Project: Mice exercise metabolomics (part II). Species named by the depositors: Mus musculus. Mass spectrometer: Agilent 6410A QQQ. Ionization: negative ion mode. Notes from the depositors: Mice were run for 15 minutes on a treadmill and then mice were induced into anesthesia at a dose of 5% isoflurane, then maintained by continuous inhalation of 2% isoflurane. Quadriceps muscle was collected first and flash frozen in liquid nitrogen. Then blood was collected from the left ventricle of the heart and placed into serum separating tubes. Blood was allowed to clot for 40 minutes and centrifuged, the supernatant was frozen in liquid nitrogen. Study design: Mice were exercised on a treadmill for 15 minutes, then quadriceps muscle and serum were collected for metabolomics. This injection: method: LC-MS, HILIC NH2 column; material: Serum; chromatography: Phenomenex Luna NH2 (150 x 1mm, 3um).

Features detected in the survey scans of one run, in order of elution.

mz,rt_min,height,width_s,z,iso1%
346.023,16.74,2.5e3,6,-,-
236.874,16.74,2.2e3,7,-,-
982.015,16.74,2.2e3,27,-,-
248.984,16.77,2.4e3,9,-,-
523.906,16.79,1.8e3,29,-,-
957.969,16.79,1.8e3,28,-,-
214.944,16.84,3.1e3,26,-,-
290.869,16.84,1.9e3,12,-,-
132.940,16.85,3.1e3,24,-,-
196.934,16.85,3.1e3,24,-,-
486.945,16.85,2.3e3,18,-,-
210.919,16.85,2.3e3,16,-,-
370.833,16.85,1.8e3,19,-,-
330.878,16.85,1.8e3,11,-,-
87.012,16.85,1.7e3,7,-,-
448.990,16.87,4.0e3,24,-,-
433.016,16.87,2.2e3,19,-,-
118.956,16.89,2.2e3,26,-,-
294.892,16.89,2.0e3,8,-,-
978.978,16.90,4.3e3,27,-,-
427.011,16.90,3.3e3,24,-,-
470.972,16.90,2.2e3,21,-,-
314.855,16.90,2.1e3,8,-,-
332.860,16.90,1.6e3,26,-,-
996.011,16.92,6.7e3,27,1,25
352.861,16.92,2.9e3,23,-,-
330.874,16.92,2.5e3,20,-,-
212.907,16.92,2.1e3,19,-,-
256.892,16.92,2.1e3,18,-,-
368.835,16.92,2.0e3,11,-,-
488.935,16.92,1.7e3,8,-,-
78.964,16.94,5.6e3,24,-,-
352.865,16.94,2.8e3,8,-,-
368.840,16.94,2.0e3,14,-,-
175.951,16.94,1.7e3,19,-,-
292.866,16.94,1.7e3,11,-,-
272.875,16.95,4.5e3,20,-,-
145.021,16.95,3.4e3,11,-,-
198.922,16.95,3.1e3,20,-,-
583.260,16.95,3.0e3,13,1,40
134.931,16.95,2.7e3,14,-,-
330.880,16.95,2.4e3,8,-,-
290.873,16.95,1.6e3,10,-,-
176.942,16.97,4.8e3,19,-,-
411.034,16.97,4.6e3,18,-,-
234.910,16.97,3.8e3,25,-,-
464.968,16.97,3.0e3,23,1,22
236.886,16.97,2.6e3,5,-,-
252.924,16.97,2.1e3,6,-,-
214.896,16.97,1.7e3,22,-,-
546.962,16.97,1.6e3,22,-,-
96.974,16.99,4.6e3,22,-,-
433.012,16.99,2.2e3,10,-,-
659.844,16.99,1.7e3,25,-,-
216.933,17.00,6.8e3,23,-,-
194.950,17.00,6.7e3,25,-,-
350.849,17.00,1.9e3,16,-,-
713.841,17.00,1.6e3,10,-,-
178.978,17.02,3.0e3,23,-,-
230.915,17.02,2.1e3,10,-,-
390.956,17.02,1.8e3,13,-,-
735.813,17.04,1.9e3,7,-,-
87.013,17.04,1.7e3,20,-,-
314.057,17.05,6.3e3,11,-,-
194.947,17.05,6.2e3,6,-,-
599.887,17.05,4.4e3,6,-,-
480.936,17.05,2.1e3,9,-,-
831.942,17.05,1.9e3,8,-,-
273.072,17.05,1.6e3,8,-,-
354.996,17.07,6.7e3,33,1,28
517.894,17.07,6.3e3,20,-,-
485.941,17.07,3.4e3,9,-,-
539.874,17.07,2.9e3,14,1,20
159.118,17.07,2.2e3,17,-,-
617.848,17.07,2.0e3,9,-,-
862.890,17.09,3.5e3,11,1,28
247.094,17.09,2.8e3,15,-,-
523.900,17.09,2.4e3,18,-,-
519.883,17.09,1.9e3,36,-,-
922.840,17.09,1.8e3,10,-,-
846.917,17.10,4.9e3,11,1,40
255.234,17.10,4.5e3,18,1,19
824.934,17.10,3.3e3,9,1,29
884.871,17.10,2.7e3,11,1,31
830.941,17.10,1.7e3,16,-,-
868.897,17.10,1.7e3,15,1,56
808.960,17.12,3.2e3,11,-,-
210.914,17.12,2.3e3,10,-,-
227.999,17.15,3.0e3,24,-,-
719.986,17.15,1.7e3,29,-,-
299.009,17.17,6.3e3,12,-,-
181.017,17.17,3.6e3,13,-,-
227.996,17.17,3.3e3,10,-,-
239.996,17.17,1.8e3,10,-,-
184.956,17.17,1.6e3,12,-,-
1071.964,17.19,6.6e3,14,1,40
437.927,17.19,6.0e3,25,-,-
1055.991,17.19,5.3e3,15,1,44
674.034,17.19,2.9e3,21,-,-
826.892,17.19,2.8e3,20,-,-
247.097,17.19,2.7e3,7,-,-
240.000,17.19,1.9e3,19,-,-
1003.063,17.19,1.6e3,16,1,58
802.872,17.20,5.1e3,20,-,-
300.016,17.20,4.5e3,18,-,-
1093.945,17.20,4.1e3,16,1,47
765.920,17.20,3.7e3,19,-,-
1131.899,17.20,3.4e3,14,1,42
477.945,17.20,3.3e3,20,1,19
1109.917,17.20,2.9e3,15,1,41
283.263,17.20,2.1e3,18,-,-
1115.927,17.20,2.0e3,15,1,68
1077.973,17.20,1.7e3,17,1,93
192.904,17.20,1.7e3,11,-,-
156.026,17.20,1.7e3,33,-,-
171.506,17.22,6.6e3,14,2,23
299.012,17.22,6.0e3,6,-,-
256.028,17.22,5.0e3,21,-,-
325.997,17.22,4.8e3,18,-,-
405.980,17.22,2.6e3,23,-,-
1153.881,17.22,2.0e3,15,1,54
1169.856,17.22,1.8e3,15,1,40
702.012,17.22,1.8e3,21,1,41
1003.055,17.22,1.7e3,15,1,55
957.952,17.22,1.6e3,27,-,-
255.021,17.24,5.8e3,19,-,-
698.007,17.24,3.6e3,23,1,31
717.993,17.24,3.4e3,24,1,45
140.968,17.24,3.2e3,23,-,-
766.920,17.24,3.0e3,18,1,66
225.983,17.24,1.9e3,20,-,-
680.037,17.25,5.1e3,20,1,37
733.970,17.25,5.0e3,21,1,38
342.999,17.25,3.2e3,17,-,-
195.035,17.25,2.0e3,19,-,-
1041.015,17.25,1.7e3,21,1,50
515.900,17.27,4.3e3,23,1,21
199.981,17.27,2.9e3,9,-,-
211.032,17.27,1.7e3,16,-,-
965.982,17.29,5.9e3,28,-,-
805.972,17.29,3.5e3,26,-,-
697.013,17.29,3.1e3,22,-,-
503.902,17.29,2.7e3,27,-,-
754.952,17.29,2.1e3,18,-,-
390.989,17.29,1.6e3,6,-,-
314.058,17.30,6.6e3,23,-,-
978.959,17.30,4.7e3,30,-,-
739.968,17.30,2.1e3,23,-,-
755.952,17.32,2.8e3,25,-,-
842.864,17.32,2.3e3,20,-,-
553.861,17.32,2.2e3,40,-,-
145.021,17.32,1.9e3,10,-,-
996.994,17.32,1.8e3,28,-,-
176.903,17.34,3.6e3,5,-,-
483.953,17.34,3.6e3,19,1,40
543.886,17.34,2.7e3,13,-,-
487.924,17.34,2.4e3,21,1,36
116.935,17.35,5.2e3,8,-,-
955.953,17.35,4.3e3,28,1,25
272.885,17.35,2.6e3,30,1,19
192.913,17.35,2.4e3,8,-,-
966.981,17.35,1.9e3,29,-,-
537.882,17.37,5.0e3,22,1,28
121.036,17.37,3.7e3,39,-,-
156.996,17.39,3.2e3,66,-,-
593.877,17.39,2.9e3,22,1,31
559.863,17.39,2.3e3,21,-,-
521.915,17.40,3.5e3,25,-,-
543.891,17.40,2.2e3,6,-,-
362.055,17.40,2.2e3,8,-,-
335.040,17.42,4.9e3,43,-,-
255.239,17.42,4.0e3,27,1,24
285.105,17.44,2.0e3,28,-,-
174.960,17.45,3.9e3,76,-,-
194.941,17.47,3.6e3,6,-,-
261.081,17.47,2.8e3,8,-,-
503.908,17.49,2.1e3,26,-,-
382.971,17.50,4.3e3,21,-,-
577.913,17.50,4.1e3,19,-,-
537.892,17.50,3.8e3,21,-,-
437.935,17.50,3.4e3,20,-,-
543.898,17.50,2.5e3,20,1,27
157.130,17.50,2.2e3,167,-,-
718.006,17.50,1.6e3,17,-,-
559.872,17.52,2.3e3,18,-,-
173.049,17.52,1.7e3,21,-,-
192.965,17.55,2.6e3,11,-,-
352.021,17.55,2.1e3,22,-,-
208.077,17.57,2.6e3,20,-,-
232.925,17.59,4.6e3,17,-,-
194.946,17.59,3.2e3,5,-,-
192.961,17.59,2.4e3,39,-,-
270.938,17.62,2.0e3,22,-,-
254.886,17.64,2.3e3,22,-,-
214.942,17.67,2.3e3,16,-,-
59.020,17.69,6.0e3,194,-,-
390.987,17.70,1.7e3,14,-,-
156.995,17.74,3.3e3,123,-,-
192.910,17.77,3.3e3,23,-,-
248.877,17.77,2.2e3,24,-,-
254.965,17.77,1.8e3,31,-,-
176.053,17.79,3.1e3,41,-,-
248.980,17.79,2.6e3,32,-,-
343.081,17.79,2.1e3,14,-,-
173.048,17.79,1.7e3,10,-,-
433.301,17.84,2.0e3,26,-,-
406.982,17.84,1.8e3,26,-,-
385.002,17.85,3.1e3,8,-,-
208.076,17.85,2.3e3,38,-,-
369.027,17.87,2.4e3,8,-,-
1100.043,17.87,2.0e3,8,-,-
977.921,17.89,2.2e3,7,-,-
977.702,17.89,2.0e3,15,-,-
1100.165,17.89,1.7e3,19,-,-
1099.915,17.89,1.7e3,12,2,90
977.812,17.89,1.7e3,18,-,-
982.015,17.92,2.6e3,159,-,-
1100.289,17.92,2.4e3,18,-,-
283.271,17.92,1.8e3,16,-,-
255.241,17.94,4.2e3,45,-,-
248.980,17.95,2.3e3,119,-,-
433.302,17.97,2.1e3,135,-,-
248.876,17.99,2.5e3,15,-,-
214.945,17.99,2.2e3,16,-,-
165.030,18.02,2.3e3,30,-,-
966.001,18.04,6.1e3,159,-,-
210.922,18.05,6.3e3,49,-,-
285.107,18.05,1.9e3,49,-,-
254.967,18.07,2.1e3,15,-,-
194.946,18.12,4.4e3,9,-,-
254.886,18.12,3.2e3,32,-,-
260.887,18.12,3.2e3,57,-,-
94.987,18.12,3.0e3,245,-,-
238.903,18.12,1.8e3,16,-,-
188.942,18.14,3.0e3,45,-,-
358.805,18.15,1.7e3,12,-,-
276.862,18.17,3.1e3,60,-,-
122.972,18.17,2.9e3,11,-,-
150.954,18.19,1.7e3,48,-,-
136.942,18.22,4.9e3,9,1,19
192.910,18.24,4.0e3,58,1,13
270.882,18.24,3.7e3,10,-,-
156.957,18.24,2.5e3,53,-,-
310.879,18.24,2.1e3,14,-,-
244.911,18.24,1.6e3,8,-,-
342.833,18.25,2.7e3,56,-,-
326.858,18.25,2.5e3,55,-,-
292.894,18.25,1.7e3,11,-,-
236.869,18.27,4.8e3,82,-,-
176.990,18.27,4.7e3,276,-,-
114.933,18.27,4.2e3,56,-,-
248.878,18.27,2.7e3,30,-,-
276.859,18.27,2.6e3,7,-,-
222.894,18.27,1.8e3,16,-,-
248.977,18.29,2.4e3,9,-,-
254.963,18.29,2.0e3,14,-,-
270.878,18.30,3.4e3,13,-,-
98.958,18.30,2.1e3,19,-,-
270.935,18.32,2.2e3,15,-,-
244.914,18.34,1.8e3,6,-,-
254.884,18.37,2.8e3,17,-,-
447.279,18.37,1.7e3,20,-,-
234.992,18.43,2.9e3,8,-,-
230.981,18.43,1.9e3,12,-,-
372.902,18.43,1.9e3,12,-,-
165.029,18.45,1.9e3,19,-,-
266.939,18.47,5.2e3,13,-,-
87.015,18.48,4.6e3,11,-,-
295.001,18.48,3.9e3,9,-,-
766.835,18.48,3.4e3,9,2,68
421.008,18.48,2.7e3,9,-,-
405.033,18.48,2.5e3,9,-,-
442.987,18.48,2.4e3,10,-,-
458.962,18.48,1.6e3,7,-,-
147.036,18.50,3.3e3,9,-,-
480.945,18.50,1.8e3,10,-,-
982.997,18.50,1.6e3,159,-,-
244.925,18.52,2.9e3,12,-,-
184.992,18.55,4.7e3,8,-,-
222.946,18.55,2.8e3,6,-,-
731.319,18.55,1.8e3,6,2,55
248.977,18.58,2.3e3,10,-,-
130.027,18.60,2.2e3,7,-,-
326.855,18.62,1.7e3,10,-,-
188.940,18.65,2.5e3,16,-,-
326.857,18.65,2.1e3,93,-,-
260.888,18.68,2.9e3,31,-,-
122.975,18.68,2.8e3,162,-,-
285.051,18.70,1.7e3,30,-,-
157.131,18.73,1.7e3,10,-,-
188.910,18.80,4.5e3,106,-,-
253.029,18.80,1.6e3,14,-,-
978.979,18.82,5.0e3,159,-,-
955.972,18.82,4.7e3,159,-,-
696.774,18.82,2.3e3,8,2,75
254.887,18.83,2.9e3,33,-,-
342.832,18.83,2.0e3,90,-,-
238.906,18.83,1.7e3,27,-,-
249.027,18.85,2.0e3,30,-,-
222.895,18.90,1.8e3,49,-,-
233.930,18.90,1.7e3,15,-,-
114.933,18.92,3.7e3,183,-,-
244.913,18.92,1.7e3,29,-,-
165.030,18.93,1.8e3,30,-,-
292.895,18.95,2.3e3,40,-,-
258.999,18.97,4.1e3,10,-,-
253.029,18.98,1.9e3,29,-,-
233.054,19.02,2.0e3,80,-,-
248.877,19.03,2.9e3,43,-,-
177.046,19.03,1.7e3,36,-,-
188.943,19.07,3.2e3,189,-,-
255.240,19.08,3.9e3,113,1,19
270.937,19.08,2.5e3,90,-,-
345.007,19.08,1.7e3,39,-,-
283.269,19.10,1.6e3,10,-,-
236.871,19.12,3.6e3,14,-,-
310.890,19.15,2.0e3,13,-,-
463.984,19.15,1.9e3,8,-,-
192.963,19.17,2.4e3,29,-,-
448.010,19.17,1.6e3,8,-,-
192.911,19.18,4.4e3,32,-,-
208.077,19.18,2.2e3,43,-,-
176.937,19.22,2.0e3,82,-,-
260.889,19.23,2.3e3,4,-,-
285.106,19.23,2.0e3,45,1,21
138.948,19.25,5.9e3,100,-,-
254.889,19.25,3.0e3,14,-,-
191.027,19.28,2.4e3,19,-,-
214.934,19.30,2.2e3,10,-,-
192.960,19.32,2.0e3,6,-,-
238.907,19.32,1.9e3,12,-,-
283.272,19.32,1.6e3,81,-,-
188.911,19.33,3.8e3,119,-,-
174.962,19.37,4.8e3,89,-,-
276.861,19.37,2.1e3,10,-,-
310.889,19.38,1.9e3,16,-,-
285.053,19.38,1.8e3,30,-,-
150.954,19.38,1.7e3,66,-,-
236.872,19.40,3.2e3,19,-,-
236.869,19.42,3.6e3,37,-,-
238.902,19.45,1.8e3,6,-,-
192.962,19.47,2.3e3,27,-,-
253.029,19.48,1.8e3,28,-,-
121.036,19.50,1.8e3,31,-,-
249.028,19.50,1.8e3,35,-,-
310.894,19.50,1.7e3,9,-,-
270.884,19.52,4.1e3,106,1,16
176.937,19.52,2.1e3,35,-,-
258.929,19.52,1.9e3,29,-,-
165.029,19.53,1.8e3,36,-,-
260.889,19.55,2.7e3,36,-,-
134.980,19.57,2.2e3,111,-,-
805.988,19.65,3.7e3,159,-,-
234.930,19.67,1.9e3,19,-,-
238.907,19.67,1.8e3,41,-,-
233.931,19.68,2.1e3,42,-,-
98.959,19.70,2.2e3,97,-,-
345.012,19.72,4.1e3,10,-,-
156.956,19.73,3.8e3,83,-,-
233.930,19.75,2.2e3,21,-,-
292.898,19.77,3.7e3,43,-,-
156.991,19.77,2.0e3,13,-,-
234.928,19.80,1.7e3,7,-,-
310.896,19.83,2.3e3,27,-,-
196.999,19.83,1.7e3,15,-,-
249.026,19.85,1.7e3,17,-,-
155.955,19.90,3.5e3,111,-,-
249.030,19.90,1.9e3,15,-,-
236.871,19.93,2.8e3,36,-,-
336.905,19.95,2.4e3,48,-,-
248.878,19.95,2.3e3,19,-,-
258.927,19.97,1.9e3,12,-,-
260.888,19.97,1.9e3,14,-,-
156.957,20.00,3.4e3,22,-,-
285.052,20.00,2.2e3,17,-,-
121.037,20.00,1.9e3,17,-,-
192.960,20.00,1.9e3,35,-,-
177.044,20.00,1.7e3,12,-,-
583.262,20.03,4.4e3,29,1,40
253.028,20.03,2.3e3,27,-,-
285.055,20.08,2.3e3,5,-,-
285.106,20.10,2.2e3,34,-,-
1004.647,20.15,2.0e3,10,-,-
1002.438,20.17,2.9e3,9,-,-
254.889,20.18,2.3e3,8,-,-
138.954,20.20,4.6e3,6,-,-
176.939,20.20,1.9e3,25,-,-
208.077,20.23,3.1e3,109,-,-
904.944,20.23,2.2e3,9,-,-
1082.133,20.23,1.7e3,9,-,-
220.891,20.28,5.0e3,10,-,-
94.997,20.28,2.5e3,10,-,-
941.106,20.32,2.3e3,6,-,-
1122.728,20.32,2.1e3,14,-,-
283.270,20.35,1.7e3,14,-,-
238.906,20.35,1.6e3,10,-,-
177.050,20.37,1.8e3,25,-,-
220.895,20.38,5.0e3,77,-,-
583.261,20.38,1.8e3,11,-,-
1176.914,20.40,1.6e3,10,-,-
